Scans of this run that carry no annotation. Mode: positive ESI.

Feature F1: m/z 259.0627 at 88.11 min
strong (>30%): 242.198 216.959 241.178 216.260 199.179 200.162
medium (5-30%): 157.035 184.849 175.074 201.083 139.066 203.235 186.194 144.023 149.153 83.099 213.086 153.116 150.020 214.175 189.067 195.180 147.123 156.168 202.195 223.145 134.057 113.061

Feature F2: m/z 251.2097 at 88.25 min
strong (>30%): 154.111 233.250 191.107 194.112 139.070 179.181 234.124
medium (5-30%): 193.160 192.169 180.146 124.091 205.248 138.159 195.136 178.097 123.136 140.122 209.194 147.060 137.151 187.206 154.934
weak (<5%): 175.080 113.132 156.975 177.196 152.162 95.124

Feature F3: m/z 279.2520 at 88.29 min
strong (>30%): 164.142 279.255 124.111 236.211 222.195 207.184 150.127 138.127 139.122
medium (5-30%): 153.138 262.226 179.153 98.096 149.022 165.137 221.200 110.096 178.158 167.153 141.138 196.179 190.158 113.107
weak (<5%): 127.122 219.184 125.106 193.169

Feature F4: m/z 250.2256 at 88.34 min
strong (>30%): 138.064 178.141 193.073 179.104 190.069 153.105
medium (5-30%): 140.060 232.092 233.084 208.232 192.131 152.068
weak (<5%): 191.180 138.917

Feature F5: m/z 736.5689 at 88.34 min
strong (>30%): 184.072
medium (5-30%): 185.076 186.076

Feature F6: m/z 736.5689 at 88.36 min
strong (>30%): 183.972 185.058
medium (5-30%): 718.609 186.027 701.615 719.655 663.527
weak (<5%): 437.320 676.313 678.663 677.463 695.269 700.636

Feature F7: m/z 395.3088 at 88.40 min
strong (>30%): 377.222 335.238
medium (5-30%): 378.320 151.150 307.239 359.368 209.098 149.114 352.231 338.283 337.343 360.332 353.306 351.140 319.388 156.172 349.231 321.143 277.100 253.238 354.267 240.248 265.267 165.201 223.203
weak (<5%): 333.374 261.248 263.238

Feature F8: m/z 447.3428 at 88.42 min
strong (>30%): 289.053 141.060
medium (5-30%): 307.114 85.069 99.063 148.900

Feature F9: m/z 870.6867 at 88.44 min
strong (>30%): 183.985 811.654
medium (5-30%): 853.721 810.635 573.602
weak (<5%): 687.661 608.522 685.637 575.512 597.532 599.602 785.742 835.711

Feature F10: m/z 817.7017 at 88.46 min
strong (>30%): 183.998
medium (5-30%): 799.648 184.954
weak (<5%): 186.043 757.424

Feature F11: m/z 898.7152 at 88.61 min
strong (>30%): 881.793 599.541 601.628
medium (5-30%): 183.998 880.957 603.686 839.667 600.513
weak (<5%): 863.901 625.599 757.487 840.635 577.724 813.646 838.874

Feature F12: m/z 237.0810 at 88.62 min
strong (>30%): 196.038 116.967 195.035
medium (5-30%): 117.971 178.122
weak (<5%): 135.981

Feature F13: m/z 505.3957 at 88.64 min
strong (>30%): 487.322 488.312
medium (5-30%): 445.246 447.419 469.230 283.043 463.296 470.430 433.318 417.232 461.319 174.096 387.722 225.146 446.360 281.101 423.392 392.969 429.292 403.429 181.126 331.221 343.053 223.116 478.519 376.323 364.350 307.300

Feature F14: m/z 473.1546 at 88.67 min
strong (>30%): 195.035 237.081
medium (5-30%): 417.216 116.967 361.154 103.075
weak (<5%): 267.119

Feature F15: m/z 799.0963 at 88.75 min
strong (>30%): 739.619 184.002 755.656 740.730 657.613
medium (5-30%): 781.740 756.638 780.670 605.153 741.654 615.557 595.046 782.833 410.799 553.655 658.573 738.559 505.298 681.883 616.542 762.715
weak (<5%): 765.365 675.130 539.646 524.994 525.653 753.992 675.758

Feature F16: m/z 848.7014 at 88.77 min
strong (>30%): 575.516 577.538 549.509
medium (5-30%): 551.545 184.107 831.739 603.503 185.055
weak (<5%): 576.515 790.774 548.838 547.526

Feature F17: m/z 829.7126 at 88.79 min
strong (>30%): 183.993 811.799
medium (5-30%): 770.512 771.543 769.617 688.689
weak (<5%): 646.646

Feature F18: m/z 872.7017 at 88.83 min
strong (>30%): 183.961
medium (5-30%): 855.659 575.564 599.579 573.521
weak (<5%): 601.498

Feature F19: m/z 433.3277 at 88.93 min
strong (>30%): 275.115 289.034 320.862 141.060 126.998 322.856 293.196 415.290
medium (5-30%): 307.201 99.099 148.935 210.840 318.920 416.310 373.189 235.122 321.946 424.971 239.186 208.888 376.349 167.010
weak (<5%): 374.378 371.131 302.947 375.134 392.315 323.870

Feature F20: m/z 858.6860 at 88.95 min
strong (>30%): 183.997
medium (5-30%): 840.670 799.597
weak (<5%): 673.579 798.889 841.683 734.784 196.158 800.711 717.787

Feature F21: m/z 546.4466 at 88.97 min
strong (>30%): 529.341 447.322 528.389
medium (5-30%): 488.524 487.392 351.930 537.953 474.526 511.386 508.876 501.328 419.369 310.224 341.357 425.225 460.764 307.132 473.317 504.384
weak (<5%): 298.173 510.257 309.205 457.254 397.164 459.188 364.251 283.243 288.172

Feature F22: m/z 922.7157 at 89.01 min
strong (>30%): 837.694
medium (5-30%): 905.709 577.566 863.676 686.323
weak (<5%): 862.667 625.578 864.649 649.610

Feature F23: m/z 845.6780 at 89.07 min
strong (>30%): 183.979
medium (5-30%): 827.748 184.993 828.737
weak (<5%): 760.622 785.783 186.034

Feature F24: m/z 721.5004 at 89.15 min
strong (>30%): 184.094 703.450 661.579 537.549 597.586
medium (5-30%): 633.495 663.474 685.494 704.562 551.594 591.378 589.536 483.415 519.437 449.312 419.413 185.094 680.771 629.551 351.326 668.713 497.427 547.464 657.958 293.069 626.514 712.745 515.492

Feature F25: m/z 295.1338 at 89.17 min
strong (>30%): 277.139 237.100 238.143 278.199
medium (5-30%): 235.094 223.210 222.157 253.183 252.293 259.166 139.126 180.173 251.232 221.145 177.114 219.264 236.114 123.097 141.157 153.957 212.132
weak (<5%): 249.236 159.077 209.149 166.164 191.182 164.091 215.248

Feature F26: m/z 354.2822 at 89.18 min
strong (>30%): 103.070 175.085 337.241

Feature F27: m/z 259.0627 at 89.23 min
strong (>30%): 241.170 217.047 242.262 200.016
medium (5-30%): 199.222 202.145 175.202 187.227 156.961 184.199 189.824 129.013 185.179 158.082 201.196 242.980 145.091 141.170 85.044 198.221 142.024 163.146 99.011 226.280 127.108 159.127
weak (<5%): 196.130 192.170

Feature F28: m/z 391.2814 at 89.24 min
strong (>30%): 279.078 148.955 113.070
medium (5-30%): 167.029 261.151 373.353 374.385

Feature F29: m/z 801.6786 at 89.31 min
strong (>30%): 184.045
medium (5-30%): 783.675 801.680 784.787 759.658 743.492
weak (<5%): 758.536 741.580 742.625

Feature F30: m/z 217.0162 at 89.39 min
strong (>30%): 157.958 199.122
medium (5-30%): 157.008 173.029 159.061 175.193 114.144 132.127
weak (<5%): 200.041 154.990 147.033 171.965 140.101

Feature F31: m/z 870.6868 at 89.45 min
strong (>30%): 183.984 811.625
medium (5-30%): 853.817 810.624 573.522 597.530 575.587 687.746 852.767 785.547
weak (<5%): 599.556 812.713

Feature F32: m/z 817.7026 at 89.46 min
strong (>30%): 183.992
medium (5-30%): 799.760 184.955 185.953 759.588
weak (<5%): 799.093 758.643

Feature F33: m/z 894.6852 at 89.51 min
strong (>30%): 184.072 146.981 711.621 689.639
medium (5-30%): 835.612 894.683
weak (<5%): 467.250 124.999

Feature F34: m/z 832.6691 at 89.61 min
strong (>30%): 184.036 773.506
medium (5-30%): 649.589 355.036 814.782 774.679 772.705 691.645
weak (<5%): 184.856 594.615 815.859

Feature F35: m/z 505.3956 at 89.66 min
strong (>30%): 487.477 447.286 488.280
medium (5-30%): 445.247 446.548 432.396 462.415 459.402 417.281 281.208 375.271 431.231 269.293 469.332 489.126 461.451 471.399 157.014 294.999 470.358 369.271 380.423 163.157 151.195 283.198 225.066 141.095 420.241

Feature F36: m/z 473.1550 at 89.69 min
strong (>30%): 195.035 237.081
medium (5-30%): 417.217 116.967 361.154 103.075
weak (<5%): 267.116 209.076 341.157 305.093

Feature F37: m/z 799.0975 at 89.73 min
strong (>30%): 739.585 183.997 755.533 781.715 740.566
medium (5-30%): 756.601 657.557 675.634 658.571 737.938 780.660 571.553 738.607 615.661 741.673 525.581 604.505
weak (<5%): 411.074 429.047 725.523 524.470 763.727 742.650 545.574 762.638 471.504 782.686 754.877

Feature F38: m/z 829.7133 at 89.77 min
strong (>30%): 183.995 811.768
medium (5-30%): 770.589 771.586 769.706
weak (<5%): 184.996 688.762

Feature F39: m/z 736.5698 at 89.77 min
strong (>30%): 184.072
medium (5-30%): 185.076 186.076

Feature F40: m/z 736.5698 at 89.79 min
strong (>30%): 183.981
medium (5-30%): 185.071 186.071 718.484 719.401 701.707
weak (<5%): 677.293

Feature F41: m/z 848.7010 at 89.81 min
strong (>30%): 575.552 549.520 577.575
medium (5-30%): 184.013 551.517 831.716 603.674 185.005 830.675
weak (<5%): 576.904 574.583 789.705 790.522

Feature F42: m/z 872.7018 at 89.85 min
strong (>30%): 184.040
medium (5-30%): 855.750 599.521 575.490 573.546 601.503
weak (<5%): 608.615

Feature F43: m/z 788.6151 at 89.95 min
strong (>30%): 183.973
medium (5-30%): 770.522 729.528 647.611 184.960
weak (<5%): 745.423

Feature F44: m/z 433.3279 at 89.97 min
strong (>30%): 98.984
medium (5-30%): 149.022 210.948 208.952

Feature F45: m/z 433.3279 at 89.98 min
strong (>30%): 275.048 289.013 322.842 141.043 320.849 127.038 415.213 293.161
medium (5-30%): 85.113 307.197 149.012 416.242 99.105 210.932 373.149 209.012 375.253 239.073 318.912 322.047
weak (<5%): 287.026 390.254 289.723 397.374

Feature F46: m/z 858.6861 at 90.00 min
strong (>30%): 183.993
medium (5-30%): 799.617 840.823 798.602 841.813
weak (<5%): 717.855 504.380 812.851

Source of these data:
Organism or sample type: Mus musculus
Sample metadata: material: lung; method: LC-MS/MS lipidomics, HSS T3 column, Velos Orbitrap, positive mode; strain: C57BL/6J
Dataset: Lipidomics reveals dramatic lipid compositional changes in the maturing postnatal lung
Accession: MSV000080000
